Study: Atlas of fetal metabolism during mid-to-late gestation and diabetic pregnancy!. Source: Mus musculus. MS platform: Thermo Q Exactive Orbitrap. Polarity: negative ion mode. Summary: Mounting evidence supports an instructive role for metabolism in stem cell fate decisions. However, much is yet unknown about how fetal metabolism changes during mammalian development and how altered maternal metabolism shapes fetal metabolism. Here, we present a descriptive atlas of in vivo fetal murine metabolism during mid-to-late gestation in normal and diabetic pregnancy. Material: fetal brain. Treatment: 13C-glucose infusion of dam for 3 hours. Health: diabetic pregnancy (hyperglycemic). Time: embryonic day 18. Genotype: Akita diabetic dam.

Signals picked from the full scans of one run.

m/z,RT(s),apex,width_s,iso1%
195.0321,745,2.9e4,29,-
71.3493,745,2.7e4,13,-
258.0611,745,2.3e4,13,-
224.0820,745,2.1e4,463,-
478.0041,745,2.0e4,16,-
579.9888,745,1.8e4,13,-
160.0242,745,1.8e4,56,-
230.9855,745,1.6e4,410,-
126.0295,745,1.5e4,234,-
127.0135,745,1.4e4,87,-
236.1730,745,1.3e4,16,-
182.8955,748,7.8e4,22,-
320.1093,748,3.6e4,10,-
687.0733,748,2.8e4,16,-
535.9948,748,2.6e4,23,-
159.5789,748,2.3e4,13,-
557.9768,748,1.3e4,26,-
815.2423,751,1.1e5,16,40
364.0130,751,7.3e4,29,32
837.2231,751,6.8e4,13,37
592.1497,751,5.1e4,17,-
516.1400,751,3.4e4,20,-
185.0264,751,3.0e4,52,-
386.0074,751,2.8e4,32,-
126.0546,751,1.6e4,33,-
205.1589,751,1.3e4,410,-
516.1566,755,1.8e5,17,18
668.2844,755,8.4e4,17,30
538.1386,755,6.6e4,17,-
379.9891,755,3.5e4,26,-
360.0419,755,2.5e4,26,-
173.1096,755,2.5e4,30,-
518.1284,755,2.3e4,13,-
705.2596,755,2.1e4,13,-
182.9794,755,2.0e4,42,-
385.9945,755,1.9e4,29,-
249.1491,755,1.6e4,347,-
341.1784,755,1.5e4,13,-
690.2675,758,5.7e4,13,-
173.0443,758,5.5e4,17,-
173.0794,758,5.0e4,27,-
173.1110,758,3.6e4,24,-
173.1262,758,2.9e4,27,-
532.1198,758,2.6e4,17,-
336.8977,758,2.6e4,115,-
712.2481,758,2.4e4,13,-
614.1318,758,2.4e4,17,-
341.1909,758,2.3e4,20,-
188.0919,758,1.5e4,90,-
347.2153,761,2.0e5,20,16
195.9048,761,1.2e5,72,9
272.8828,761,9.4e4,75,-
183.0285,761,9.3e4,63,-
174.1007,761,6.9e4,30,-
521.3264,761,4.9e4,17,-
319.0625,761,4.8e4,20,-
192.9105,761,3.8e4,68,-
156.0766,761,3.3e4,27,-
445.1920,761,3.0e4,13,-
184.8949,761,2.8e4,20,-
411.0887,761,2.7e4,27,-
251.0935,761,2.6e4,20,-
385.1608,761,2.2e4,20,-
273.8827,761,2.1e4,69,-
94.9552,761,1.8e4,20,-
388.8911,761,1.6e4,30,-
241.0591,761,1.6e4,93,-
407.1423,761,1.3e4,13,-
369.1969,765,2.0e5,20,13
94.9916,765,1.3e5,43,-
213.0833,765,1.1e5,30,10
229.0611,765,8.7e4,30,-
271.0809,765,8.7e4,30,-
293.0627,765,7.6e4,30,-
279.0681,765,6.7e4,34,-
384.1915,765,6.7e4,27,-
257.0862,765,6.0e4,30,-
178.0586,765,5.8e4,30,-
173.1289,765,5.7e4,20,-
235.9528,765,5.7e4,34,-
391.1791,765,5.4e4,20,-
173.0415,765,3.7e4,23,-
369.1847,765,3.7e4,23,-
211.0592,765,3.6e4,30,-
154.0608,765,3.3e4,41,-
196.9022,765,3.0e4,62,-
343.0624,765,2.7e4,30,-
391.1665,765,2.6e4,24,-
485.0251,765,1.8e4,27,-
293.0503,765,1.7e4,27,-
222.0838,765,1.7e4,24,-
467.1743,765,1.7e4,17,-
173.0717,765,1.6e4,17,-
295.0419,765,1.6e4,27,-
407.0478,765,1.6e4,27,-
170.1003,765,1.6e4,87,-
251.0522,765,1.3e4,30,-
350.8595,765,1.2e4,87,-
309.0274,765,1.2e4,20,-
235.0781,768,1.1e5,30,-
